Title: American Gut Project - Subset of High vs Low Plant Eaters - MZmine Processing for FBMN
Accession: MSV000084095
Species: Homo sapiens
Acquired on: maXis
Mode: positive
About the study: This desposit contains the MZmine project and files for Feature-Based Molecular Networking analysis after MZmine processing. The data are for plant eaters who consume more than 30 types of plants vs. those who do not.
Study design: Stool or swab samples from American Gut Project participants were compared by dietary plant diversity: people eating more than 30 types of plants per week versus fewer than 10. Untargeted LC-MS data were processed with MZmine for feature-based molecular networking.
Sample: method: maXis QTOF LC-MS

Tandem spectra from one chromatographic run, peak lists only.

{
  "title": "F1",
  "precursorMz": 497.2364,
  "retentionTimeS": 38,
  "ions": [[497.2363,100],[495.2408,85],[438.2400,7],[437.2317,15]]
}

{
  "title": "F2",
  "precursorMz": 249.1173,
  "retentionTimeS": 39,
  "ions": [[249.1169,100],[233.0649,3],[207.0577,9],[205.0940,3],[189.0452,10],[183.0775,5],[163.0285,6],[162.0720,3],[161.0639,9],[145.0172,4]]
}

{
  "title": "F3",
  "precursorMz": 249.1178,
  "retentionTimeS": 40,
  "ions": [[249.1163,100],[227.1028,4],[207.0538,16],[183.0760,7],[174.0683,5],[163.0283,7],[161.0639,9],[159.0340,4],[142.9970,4],[130.0405,4]]
}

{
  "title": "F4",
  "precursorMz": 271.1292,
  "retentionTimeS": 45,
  "ions": [[271.1296,100],[251.0518,10],[249.1125,6],[233.0714,7],[226.9673,7],[207.0527,12],[183.0455,6],[161.0654,7],[159.0086,13],[147.0128,9]]
}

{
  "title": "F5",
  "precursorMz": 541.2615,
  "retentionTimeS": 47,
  "ions": [[541.2625,100],[539.2661,86],[482.2582,2],[481.2621,16]]
}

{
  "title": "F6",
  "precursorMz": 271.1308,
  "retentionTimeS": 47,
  "ions": [[271.1301,100],[251.0811,10],[249.1154,4],[231.0588,4],[207.0547,11],[185.0710,4],[181.0398,4],[164.0460,4],[163.0252,16],[145.0151,5]]
}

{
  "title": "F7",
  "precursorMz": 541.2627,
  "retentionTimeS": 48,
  "ions": [[541.2635,85],[539.2683,100],[482.2617,6],[481.2602,14]]
}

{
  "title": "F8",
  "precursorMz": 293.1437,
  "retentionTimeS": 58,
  "ions": [[293.1435,100],[251.0830,9],[245.1080,6],[205.0889,7],[204.9445,6],[199.9868,6],[196.0849,7],[189.0439,6],[111.0693,6],[81.0708,5]]
}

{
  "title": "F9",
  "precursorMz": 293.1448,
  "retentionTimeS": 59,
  "ions": [[293.1445,100],[251.0744,11],[240.1137,7],[233.0700,20],[207.0587,7],[181.0392,8],[163.0277,13],[161.0646,13],[145.0175,8],[137.0131,7]]
}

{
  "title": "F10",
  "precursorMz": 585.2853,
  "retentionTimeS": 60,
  "ions": [[585.2881,79],[583.2920,100],[526.2963,8],[525.2892,24],[415.9959,2],[138.0578,2]]
}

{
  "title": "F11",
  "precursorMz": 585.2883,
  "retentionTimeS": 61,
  "ions": [[585.2858,67],[583.2916,100],[527.3009,3],[526.2892,6],[525.2892,12],[518.0576,3],[420.2362,2],[239.1002,2],[155.0631,2],[132.1023,2]]
}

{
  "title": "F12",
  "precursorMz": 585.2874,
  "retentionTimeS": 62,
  "ions": [[585.2898,100],[583.2919,82],[526.2933,2],[525.2825,8]]
}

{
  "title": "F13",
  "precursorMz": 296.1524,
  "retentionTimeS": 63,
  "ions": [[296.1497,100],[270.1945,13],[219.0701,12],[194.9719,13],[193.0870,14],[189.0404,13],[145.0799,12],[143.8608,12],[129.0838,16],[93.0707,14]]
}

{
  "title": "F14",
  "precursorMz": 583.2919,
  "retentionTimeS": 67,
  "ions": [[583.2943,100],[526.2963,3],[525.2916,15],[521.9726,1],[510.1442,1],[431.8215,1],[428.9156,2],[353.3170,2],[345.1318,1],[142.9934,1]]
}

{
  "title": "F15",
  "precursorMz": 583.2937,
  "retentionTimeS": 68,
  "ions": [[583.2922,100],[580.3443,2],[569.4755,2],[526.2818,4],[525.2850,18],[510.7784,2],[455.1081,2],[450.9799,2],[349.7323,2],[273.1991,2]]
}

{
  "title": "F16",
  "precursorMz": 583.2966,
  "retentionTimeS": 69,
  "ions": [[583.2931,100],[527.2947,4],[526.2929,7],[525.2904,26],[504.0961,3],[463.1536,4],[461.2708,4],[345.8207,4],[229.9090,3],[176.0991,3]]
}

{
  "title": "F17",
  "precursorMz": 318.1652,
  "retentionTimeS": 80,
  "ions": [[318.1654,100],[316.6597,6],[316.1593,16],[315.6646,4],[291.9227,5],[272.8668,5],[171.1431,4],[102.0668,8],[89.0593,25],[87.0494,4]]
}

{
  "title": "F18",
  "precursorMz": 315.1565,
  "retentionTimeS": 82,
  "ions": [[315.1569,100],[313.1262,3],[293.1415,3],[283.1731,3],[277.1033,5],[251.0827,3],[207.0534,5],[161.0633,3],[133.0824,4],[89.0603,6]]
}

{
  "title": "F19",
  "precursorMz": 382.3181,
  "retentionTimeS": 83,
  "ions": [[293.1908,9],[288.0975,5],[279.6897,5],[275.1338,5],[248.1228,6],[245.0371,7],[199.1351,10],[184.1501,8],[183.1489,100],[156.1362,38]]
}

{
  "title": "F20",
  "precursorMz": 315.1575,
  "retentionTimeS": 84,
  "ions": [[315.1591,100],[291.8981,5],[277.0980,6],[251.0832,9],[233.0695,19],[207.0492,8],[189.0437,8],[183.0750,5],[133.0887,9],[89.0595,13]]
}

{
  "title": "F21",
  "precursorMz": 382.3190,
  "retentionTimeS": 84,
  "ions": [[341.8831,5],[321.1222,5],[303.8934,5],[293.1968,5],[199.1317,10],[184.1581,9],[183.1482,100],[156.1402,39],[117.0594,5],[91.0731,6]]
}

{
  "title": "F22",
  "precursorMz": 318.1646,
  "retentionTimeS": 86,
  "ions": [[318.1628,100],[316.1584,8],[307.3213,4],[285.1285,5],[225.0868,4],[203.0001,4],[192.9093,3],[171.0734,5],[163.1488,4],[133.0844,7]]
}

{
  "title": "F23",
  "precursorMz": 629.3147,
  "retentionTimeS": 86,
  "ions": [[629.3161,55],[627.3182,100],[570.3106,3],[569.3119,10],[537.3770,2]]
}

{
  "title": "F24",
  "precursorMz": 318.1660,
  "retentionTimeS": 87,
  "ions": [[318.1661,100],[267.1088,5],[177.1208,5],[143.1008,6],[133.0820,6],[124.0811,5],[111.0723,6],[90.0644,8],[89.0606,24],[80.0559,5]]
}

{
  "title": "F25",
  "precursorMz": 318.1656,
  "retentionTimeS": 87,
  "ions": [[318.1639,100],[316.1613,10],[302.0983,7],[278.9034,5],[263.2414,7],[257.8586,5],[155.0879,5],[142.1338,5],[133.0882,11],[87.0437,6]]
}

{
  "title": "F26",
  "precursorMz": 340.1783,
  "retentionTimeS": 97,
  "ions": [[340.1751,100],[338.1817,18],[315.1933,15],[300.8559,18],[293.1711,18],[227.9609,15],[207.8961,15],[124.0803,15],[89.0572,31],[83.0872,15]]
}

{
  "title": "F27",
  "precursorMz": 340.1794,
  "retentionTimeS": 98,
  "ions": [[340.1781,100],[338.1662,11],[315.0876,7],[300.8844,8],[272.8598,8],[232.8750,7],[193.1040,7],[191.0107,7],[142.0540,7],[80.0526,9]]
}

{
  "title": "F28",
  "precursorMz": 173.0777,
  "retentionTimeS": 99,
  "ions": [[173.0769,100],[161.0855,12],[154.9575,12],[154.8055,13],[150.0785,13],[150.0089,17],[145.0706,30],[133.9189,11],[90.9030,16],[84.9619,16]]
}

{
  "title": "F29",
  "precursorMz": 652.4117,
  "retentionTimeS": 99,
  "ions": [[652.4181,100],[636.4001,21],[635.3943,65],[591.3618,21],[555.8401,19],[310.2586,23],[265.1659,19],[221.1381,46],[133.0876,59],[89.0595,64]]
}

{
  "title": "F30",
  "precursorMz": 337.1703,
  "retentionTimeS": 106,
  "ions": [[337.1714,100],[251.0818,16],[238.0432,15],[207.0516,15],[177.1158,18],[166.0870,18],[163.0260,11],[145.8772,11],[89.0590,15],[87.0445,11]]
}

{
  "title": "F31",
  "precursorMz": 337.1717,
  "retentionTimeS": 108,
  "ions": [[337.1728,100],[335.1635,21],[251.0809,21],[233.0742,11],[207.0558,24],[181.0436,10],[166.0861,11],[161.0669,10],[103.0398,15],[89.0601,23]]
}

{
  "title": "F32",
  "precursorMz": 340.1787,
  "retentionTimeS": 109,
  "ions": [[340.1784,100],[338.1708,6],[337.6674,3],[268.9881,3],[188.9841,3],[178.1213,3],[155.0363,3],[134.0938,5],[133.0888,5],[102.0698,10]]
}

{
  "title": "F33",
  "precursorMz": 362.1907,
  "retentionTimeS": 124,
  "ions": [[362.1923,100],[359.6914,9],[317.1956,7],[243.1142,11],[188.9463,9],[177.1142,10],[172.0607,13],[89.0599,14],[87.0457,7],[80.0550,27]]
}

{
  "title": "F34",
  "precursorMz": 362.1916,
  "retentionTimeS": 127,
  "ions": [[362.1905,100],[249.0465,5],[221.0195,4],[208.0628,4],[182.1234,4],[166.0823,4],[162.0708,4],[134.0877,6],[133.0822,5],[89.0609,6]]
}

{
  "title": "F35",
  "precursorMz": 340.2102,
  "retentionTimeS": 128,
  "ions": [[295.0467,7],[177.1116,17],[155.0993,16],[146.0925,15],[133.0855,100],[124.0795,42],[111.0727,20],[102.0666,24],[89.0601,97],[80.0550,13]]
}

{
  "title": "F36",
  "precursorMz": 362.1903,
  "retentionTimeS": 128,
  "ions": [[362.1924,100],[359.6848,5],[357.8883,3],[271.1736,3],[189.0457,3],[166.0898,4],[144.0768,5],[133.0858,5],[107.0685,3],[89.0608,4]]
}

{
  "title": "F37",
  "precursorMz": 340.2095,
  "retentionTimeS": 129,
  "ions": [[177.1115,26],[134.0891,12],[133.0850,65],[131.0692,9],[124.0812,12],[102.0687,19],[90.0627,9],[89.0594,100],[87.0419,7],[80.0558,29]]
}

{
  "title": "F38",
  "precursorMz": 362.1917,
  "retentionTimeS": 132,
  "ions": [[362.1911,100],[360.6866,2],[360.1824,3],[359.6804,4],[177.1112,3],[166.0932,2],[163.0296,2],[144.0783,1],[133.0847,6],[89.0611,6]]
}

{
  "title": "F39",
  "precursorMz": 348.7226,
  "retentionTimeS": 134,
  "ions": [[338.8853,18],[229.1307,13],[210.9204,12],[177.1118,58],[155.0990,48],[145.0461,12],[144.0764,27],[133.0852,22],[103.0430,19],[89.0605,100]]
}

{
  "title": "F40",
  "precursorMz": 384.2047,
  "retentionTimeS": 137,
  "ions": [[384.2047,100],[382.2040,5],[381.6969,8],[177.1095,2],[166.0903,2],[144.0784,3],[133.0868,9],[122.0654,1],[90.0651,1],[89.0585,12]]
}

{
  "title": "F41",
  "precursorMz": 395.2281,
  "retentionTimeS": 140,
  "ions": [[393.2070,8],[221.1368,12],[188.1049,13],[177.1106,29],[166.0905,38],[144.0766,31],[133.0856,83],[107.0681,8],[102.0668,11],[89.0593,100]]
}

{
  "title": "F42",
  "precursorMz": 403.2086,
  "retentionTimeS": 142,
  "ions": [[403.2135,100],[401.2061,18],[303.1132,14],[177.1102,15],[175.0939,13],[166.0888,32],[144.0739,20],[133.0837,47],[89.0594,83],[87.0457,27]]
}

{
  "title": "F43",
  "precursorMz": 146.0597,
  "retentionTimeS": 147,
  "ions": [[146.0577,100],[140.0287,5],[121.9668,15],[118.0645,69],[116.9925,6]]
}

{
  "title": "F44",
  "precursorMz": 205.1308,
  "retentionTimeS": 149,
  "ions": [[203.0495,100],[203.0093,44],[194.0465,66],[181.9586,51],[164.0284,59],[163.9402,43],[145.9294,43],[145.0652,41],[135.9481,43],[134.9950,44]]
}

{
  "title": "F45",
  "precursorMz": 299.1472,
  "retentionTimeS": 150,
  "ions": [[299.1471,100],[265.1246,12],[242.0619,10],[152.8757,11],[123.1126,10],[113.0602,14],[95.0851,11],[95.0496,10],[94.0659,10],[93.0682,13]]
}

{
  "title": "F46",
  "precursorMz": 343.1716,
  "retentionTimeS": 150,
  "ions": [[343.1736,100],[341.1837,16],[341.1471,12],[319.1555,10],[282.0921,9],[228.0665,9],[127.0872,11],[108.0530,10],[83.0494,9],[82.0188,11]]
}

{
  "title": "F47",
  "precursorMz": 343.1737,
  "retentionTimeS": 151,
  "ions": [[343.1736,100],[341.1875,6],[341.1470,7],[341.1170,10],[300.0903,6],[247.0506,6],[211.0995,8],[186.1134,6],[179.1468,6],[145.1041,7]]
}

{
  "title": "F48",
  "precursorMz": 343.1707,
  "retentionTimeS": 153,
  "ions": [[343.1694,100],[341.1833,6],[341.1552,13],[270.0431,3],[252.0780,4],[209.1320,3],[209.1023,3],[196.0022,4],[146.0607,4],[80.0487,4]]
}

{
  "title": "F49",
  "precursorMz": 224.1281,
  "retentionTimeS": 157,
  "ions": [[224.1287,100],[207.1671,9],[200.0020,9],[195.0931,9],[192.9953,7],[155.0860,8],[150.9842,7],[142.0319,14],[135.0407,11],[121.0647,8]]
}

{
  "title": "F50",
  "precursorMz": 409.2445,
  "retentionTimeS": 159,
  "ions": [[407.2228,26],[407.1758,11],[395.1198,10],[391.2390,12],[215.1297,100],[191.0040,10],[177.1141,11],[147.1146,9],[97.0999,8],[79.0574,9]]
}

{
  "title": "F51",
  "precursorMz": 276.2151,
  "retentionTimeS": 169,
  "ions": [[276.2135,76],[242.0242,10],[232.1196,10],[200.1419,16],[178.0779,12],[157.1055,12],[126.0876,10],[125.0200,16],[95.0828,20],[87.0449,100]]
}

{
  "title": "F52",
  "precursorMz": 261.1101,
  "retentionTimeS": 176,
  "ions": [[253.0828,27],[234.1042,27],[216.0919,100],[197.0961,24],[175.0675,26],[172.0654,25],[132.0612,23],[121.0668,27],[99.9855,25],[88.0772,40]]
}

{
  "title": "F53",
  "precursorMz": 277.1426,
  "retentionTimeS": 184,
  "ions": [[277.1400,100],[275.2716,8],[258.2206,9],[215.1663,9],[210.0710,11],[203.0951,12],[139.0748,9],[137.1338,7],[117.0681,9],[99.0743,8]]
}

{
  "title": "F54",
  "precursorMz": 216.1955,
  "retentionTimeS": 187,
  "ions": [[216.1934,100],[198.1888,29],[175.1941,11],[174.1826,80],[159.0781,6],[156.1802,21],[133.9279,7],[91.0553,10],[84.0509,7],[83.0896,6]]
}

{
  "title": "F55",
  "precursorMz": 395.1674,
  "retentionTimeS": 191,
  "ions": [[395.1666,55],[393.2958,100],[377.2818,25],[335.1818,41],[335.1406,51],[277.1857,20],[275.1207,21],[271.1843,19],[161.0946,22],[133.0858,23]]
}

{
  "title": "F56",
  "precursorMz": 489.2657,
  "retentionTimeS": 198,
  "ions": [[489.2669,100],[487.3235,17],[487.2770,4],[486.3181,5],[431.2600,8],[414.3268,3],[399.6875,3],[187.1492,4],[143.0864,3],[133.0997,5]]
}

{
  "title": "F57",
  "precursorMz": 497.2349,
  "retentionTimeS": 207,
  "ions": [[497.2351,100],[495.2555,94],[437.2139,24],[436.2334,8],[435.2308,15],[375.2160,6],[175.1485,10],[133.0992,7],[119.0877,8],[81.0707,11]]
}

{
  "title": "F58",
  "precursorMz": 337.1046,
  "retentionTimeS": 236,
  "ions": [[337.1050,100],[335.2154,4],[254.9014,3],[206.1265,3],[186.8797,3],[139.0784,3],[133.0876,12],[131.0474,4],[119.0858,3],[91.0585,4]]
}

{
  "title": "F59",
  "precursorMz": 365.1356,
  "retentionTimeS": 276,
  "ions": [[365.1368,100],[362.3010,6],[335.7104,4],[319.2618,5],[236.1296,5],[227.1993,19],[215.1300,5],[199.1634,4],[196.0558,4],[195.1271,5]]
}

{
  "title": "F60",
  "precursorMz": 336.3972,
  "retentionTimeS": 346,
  "ions": [[336.3967,100],[225.2278,10],[224.2237,83],[195.1728,12],[194.1640,8],[164.1784,2],[152.1715,4],[150.1554,12],[119.1374,2]]
}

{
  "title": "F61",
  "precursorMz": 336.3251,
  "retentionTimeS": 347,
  "ions": [[336.3250,100],[225.1800,6],[224.1763,47],[196.1343,1],[195.1308,8],[194.1227,3],[152.1395,2],[150.1230,6],[109.1252,1]]
}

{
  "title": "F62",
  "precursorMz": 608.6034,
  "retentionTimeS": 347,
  "ions": [[608.6062,5],[592.5767,3],[591.5700,6],[310.3495,25],[309.3448,100],[283.3244,3],[199.2121,21],[171.1748,18],[133.1129,6],[89.0799,4]]
}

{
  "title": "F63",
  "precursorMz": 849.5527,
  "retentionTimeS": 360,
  "ions": [[849.5547,100],[847.5483,3],[846.5998,2],[845.6103,2],[807.9965,1],[792.5699,1],[791.5516,3],[539.2684,2],[312.2958,3],[311.2953,5]]
}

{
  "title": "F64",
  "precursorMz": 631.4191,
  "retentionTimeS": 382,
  "ions": [[631.4196,88],[629.4241,100],[568.4205,2],[227.2003,7],[199.1696,10],[171.1366,5]]
}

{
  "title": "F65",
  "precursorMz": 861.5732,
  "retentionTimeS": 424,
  "ions": [[861.5703,100],[859.5811,33],[859.1914,1],[857.6167,2],[283.2646,5],[227.1971,2],[215.1786,2],[183.1141,1],[171.1398,5],[117.0669,2]]
}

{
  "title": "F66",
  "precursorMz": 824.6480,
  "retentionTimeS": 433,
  "ions": [[824.6473,100],[821.5464,2],[820.5451,1],[359.2760,1],[283.2644,3],[255.2312,3],[228.2043,7],[227.2007,35],[199.1675,3],[171.1406,3]]
}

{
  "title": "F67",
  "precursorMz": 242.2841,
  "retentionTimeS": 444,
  "ions": [[242.2875,100],[125.0967,9]]
}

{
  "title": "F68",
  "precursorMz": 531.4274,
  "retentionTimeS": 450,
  "ions": [[529.4487,5],[528.5032,3],[528.4309,5],[482.4341,10],[256.2379,16],[255.2320,100],[227.2034,16],[199.1714,31],[172.1410,12],[171.1385,71]]
}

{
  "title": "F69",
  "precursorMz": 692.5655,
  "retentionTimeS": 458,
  "ions": [[692.5655,100],[689.4539,3],[414.3038,3],[313.2682,5],[311.2954,3],[299.2530,3],[255.2304,3],[228.2030,5],[227.2003,38],[143.1092,5]]
}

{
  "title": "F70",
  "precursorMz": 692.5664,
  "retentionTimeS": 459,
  "ions": [[692.5668,100],[552.5382,3],[414.3017,6],[313.2750,4],[311.2957,4],[255.2290,3],[228.2041,4],[227.2010,31],[199.1660,4],[143.1067,3]]
}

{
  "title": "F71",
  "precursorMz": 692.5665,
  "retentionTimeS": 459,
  "ions": [[692.5698,100],[414.2977,10],[339.2622,4],[313.2746,8],[311.2925,5],[309.2793,4],[255.2297,6],[228.2039,8],[227.2007,30],[143.1098,4]]
}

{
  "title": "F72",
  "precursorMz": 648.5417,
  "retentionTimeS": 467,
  "ions": [[648.5417,100],[646.4490,6],[645.4587,4],[421.3149,3],[283.2671,3],[251.0635,3],[228.2020,8],[227.2004,45],[204.1562,3],[199.1711,6]]
}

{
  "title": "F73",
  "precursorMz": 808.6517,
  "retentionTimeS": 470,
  "ions": [[808.6545,100],[312.3000,4],[311.2941,13],[283.2641,3],[256.2331,4],[255.2316,23],[228.2054,3],[227.2016,23],[172.1453,2],[171.1388,15]]
}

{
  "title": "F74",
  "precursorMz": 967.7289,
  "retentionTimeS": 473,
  "ions": [[415.3420,3],[312.2971,3],[311.2934,20],[284.2654,19],[283.2634,100],[256.2327,4],[255.2319,21],[228.2030,14],[227.2002,95],[199.1689,13]]
}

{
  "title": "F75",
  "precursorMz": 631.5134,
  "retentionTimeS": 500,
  "ions": [[284.2641,3],[283.2628,22],[256.2350,11],[255.2318,87],[228.2039,14],[227.1999,100],[199.1686,17]]
}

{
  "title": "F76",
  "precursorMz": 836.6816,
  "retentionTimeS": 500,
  "ions": [[836.6809,100],[834.6710,4],[311.2941,3],[309.2795,11],[284.2675,3],[283.2625,13],[256.2349,3],[255.2316,15],[228.2052,3],[227.2014,28]]
}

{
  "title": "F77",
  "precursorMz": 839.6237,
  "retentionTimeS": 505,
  "ions": [[839.6243,100],[837.6920,1],[836.6783,6],[835.6668,5],[311.2813,1],[310.2852,5],[309.2818,5],[228.2038,4],[227.2018,7],[121.1028,1]]
}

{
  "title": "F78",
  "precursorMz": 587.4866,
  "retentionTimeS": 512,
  "ions": [[566.5130,30],[524.5035,43],[311.2931,17],[283.2637,28],[256.2317,16],[255.2310,100],[228.2010,15],[227.2006,63],[199.1665,21],[171.1374,15]]
}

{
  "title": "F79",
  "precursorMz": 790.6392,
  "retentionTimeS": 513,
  "ions": [[790.6428,40],[311.2885,3],[310.2841,19],[309.2788,78],[283.2631,2],[228.2026,13],[227.2005,100],[109.1009,2]]
}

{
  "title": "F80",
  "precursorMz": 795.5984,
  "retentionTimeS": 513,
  "ions": [[795.5972,100],[793.6567,1],[793.5050,1],[792.6505,3],[791.6368,2],[311.2898,1],[310.2828,3],[309.2834,3],[228.2024,2],[227.2010,5]]
}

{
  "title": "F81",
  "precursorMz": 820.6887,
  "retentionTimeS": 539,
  "ions": [[820.6860,100],[818.6724,8],[311.2960,11],[310.2810,5],[309.2781,14],[283.2621,5],[256.2332,2],[255.2320,29],[228.2031,3],[227.1989,10]]
}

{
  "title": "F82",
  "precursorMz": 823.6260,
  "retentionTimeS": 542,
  "ions": [[823.6304,100],[821.6962,9],[820.6904,18],[820.6233,3],[819.6711,3],[311.2881,4],[310.2790,3],[309.2785,4],[256.2348,3],[255.2333,3]]
}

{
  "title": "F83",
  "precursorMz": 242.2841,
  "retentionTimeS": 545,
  "ions": [[242.2849,100],[156.0583,14]]
}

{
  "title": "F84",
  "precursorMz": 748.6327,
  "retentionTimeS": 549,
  "ions": [[748.6281,60],[553.4145,4],[312.2981,17],[311.2948,95],[284.2679,14],[283.2632,60],[256.2338,8],[255.2314,52],[228.2048,10],[227.1999,100]]
}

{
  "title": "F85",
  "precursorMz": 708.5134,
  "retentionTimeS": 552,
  "ions": [[664.4575,51],[663.4542,100],[607.3929,23],[551.3295,21],[496.2711,20],[495.2674,82],[440.2091,11],[439.2036,44],[327.0784,33],[251.0462,13]]
}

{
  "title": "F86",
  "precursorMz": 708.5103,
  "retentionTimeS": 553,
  "ions": [[664.4581,38],[663.4529,91],[607.3895,22],[551.3307,26],[496.2687,29],[495.2654,100],[439.2027,51],[383.1390,22],[327.0791,44],[251.0467,18]]
}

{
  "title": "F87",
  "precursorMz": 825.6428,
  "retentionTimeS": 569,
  "ions": [[825.6435,100],[822.6929,1],[821.6830,2],[569.3981,1],[284.2693,2],[283.2641,2]]
}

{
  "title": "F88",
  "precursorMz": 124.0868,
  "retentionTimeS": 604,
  "ions": [[124.0865,100],[123.0913,33]]
}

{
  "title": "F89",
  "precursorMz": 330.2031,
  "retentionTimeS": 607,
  "ions": [[308.9041,9],[230.1398,12],[208.1221,14],[207.1252,100],[166.1167,13],[165.1097,50],[148.0900,13],[125.0876,8],[124.0849,62],[83.0610,8]]
}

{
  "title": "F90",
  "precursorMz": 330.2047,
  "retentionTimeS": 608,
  "ions": [[289.1730,9],[248.1558,9],[240.9102,8],[208.1222,10],[207.1226,100],[165.1113,53],[148.0855,30],[124.0871,51],[107.0607,8],[83.0602,17]]
}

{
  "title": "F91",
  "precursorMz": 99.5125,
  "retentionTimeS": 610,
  "ions": [[98.0062,39],[97.9829,50],[97.0098,100],[96.0084,71],[88.0071,71]]
}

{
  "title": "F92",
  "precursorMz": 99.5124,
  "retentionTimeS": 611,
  "ions": [[98.0074,29],[97.1271,22],[97.0083,100],[96.0101,22],[91.8757,10],[90.9431,14],[88.0044,56],[87.0033,39],[78.9997,39],[74.9384,10]]
}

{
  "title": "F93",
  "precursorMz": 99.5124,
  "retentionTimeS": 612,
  "ions": [[98.0034,5],[97.0095,100],[96.9522,4],[96.0099,26],[90.9414,3],[88.9984,5],[88.0035,49],[87.9714,5],[87.0050,22],[82.9971,6]]
}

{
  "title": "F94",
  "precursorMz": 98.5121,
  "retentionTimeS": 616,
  "ions": [[96.0098,100],[90.9475,5],[89.0063,12],[87.0044,57],[86.0070,25]]
}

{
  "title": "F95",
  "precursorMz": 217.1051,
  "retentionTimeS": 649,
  "ions": [[217.1034,100],[215.0866,11],[203.9537,10],[193.9416,12],[183.8992,11],[174.9813,11],[153.9582,11],[151.9391,12],[128.9477,13],[113.9633,11]]
}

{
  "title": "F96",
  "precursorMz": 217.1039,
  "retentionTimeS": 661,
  "ions": [[217.1019,100],[197.9170,9],[191.1260,12],[175.9692,10],[152.9292,12],[147.9828,9],[146.9820,10],[146.9626,12],[143.9779,15],[141.9598,9]]
}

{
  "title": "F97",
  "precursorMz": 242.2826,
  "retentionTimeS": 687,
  "ions": [[242.2861,100],[239.0982,12],[145.0155,18],[131.0825,12]]
}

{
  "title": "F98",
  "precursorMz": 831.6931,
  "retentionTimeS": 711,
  "ions": [[312.2969,18],[311.2939,100],[284.2663,16],[283.2626,93]]
}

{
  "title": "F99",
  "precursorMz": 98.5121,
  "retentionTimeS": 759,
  "ions": [[97.0085,26],[96.9657,10],[96.0095,100],[95.0130,24],[88.9498,19],[88.0108,13],[87.0410,12],[87.0033,50],[86.0038,20],[78.0057,10]]
}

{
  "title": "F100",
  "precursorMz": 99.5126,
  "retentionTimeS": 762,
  "ions": [[97.0086,100],[96.0092,83],[92.9511,14],[89.0012,15],[88.0039,60],[87.0052,74],[77.9994,17]]
}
